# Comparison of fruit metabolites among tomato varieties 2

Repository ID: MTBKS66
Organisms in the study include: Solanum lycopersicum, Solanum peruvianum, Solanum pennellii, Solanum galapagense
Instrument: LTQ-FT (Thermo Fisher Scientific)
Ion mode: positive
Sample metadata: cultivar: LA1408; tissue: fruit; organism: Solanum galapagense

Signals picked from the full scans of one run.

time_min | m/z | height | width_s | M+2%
36.62 | 380.044 | 7.3e3 | 11 | -
36.64 | 518.317 | 2.1e4 | 8 | -
36.64 | 810.435 | 1.5e4 | 159 | -
36.64 | 610.305 | 7.4e3 | 19 | -
36.67 | 541.615 | 9.0e3 | 33 | -
36.72 | 812.423 | 1.3e4 | 51 | -
36.75 | 780.523 | 1.4e4 | 14 | -
36.75 | 198.185 | 8.2e3 | 10 | -
36.75 | 780.587 | 7.9e3 | 24 | -
36.78 | 382.030 | 1.7e4 | 39 | -
36.78 | 378.020 | 6.1e3 | 41 | -
36.80 | 782.552 | 5.7e4 | 156 | -
36.80 | 381.036 | 2.2e4 | 13 | -
36.83 | 253.086 | 1.8e4 | 13 | -
36.83 | 788.547 | 7.7e3 | 13 | -
36.83 | 376.023 | 6.9e3 | 16 | -
36.83 | 1253.534 | 6.2e3 | 18 | -
36.86 | 266.233 | 3.6e4 | 6 | -
36.86 | 783.591 | 1.6e4 | 146 | -
36.86 | 1119.691 | 6.6e3 | 36 | -
36.88 | 236.184 | 7.3e4 | 43 | -
36.88 | 810.382 | 1.4e4 | 30 | -
36.91 | 142.098 | 3.4e4 | 20 | -
36.91 | 309.998 | 1.8e4 | 48 | -
36.91 | 1103.706 | 1.5e4 | 178 | -
36.91 | 1141.663 | 1.2e4 | 35 | -
36.91 | 610.296 | 9.7e3 | 22 | -
36.91 | 541.272 | 7.1e3 | 6 | -
36.91 | 540.956 | 6.6e3 | 22 | -
36.91 | 376.050 | 6.5e3 | 11 | -
36.94 | 266.233 | 3.9e4 | 10 | -
36.94 | 1120.735 | 1.5e4 | 16 | -
36.94 | 781.541 | 1.3e4 | 21 | -
36.94 | 673.481 | 1.1e4 | 13 | -
36.96 | 611.278 | 9.4e3 | 16 | -
36.96 | 380.040 | 7.6e3 | 17 | -
36.99 | 198.185 | 9.8e3 | 20 | -
36.99 | 758.619 | 5.1e3 | 16 | -
37.02 | 273.076 | 1.6e4 | 11 | -
37.04 | 376.023 | 7.1e3 | 6 | -
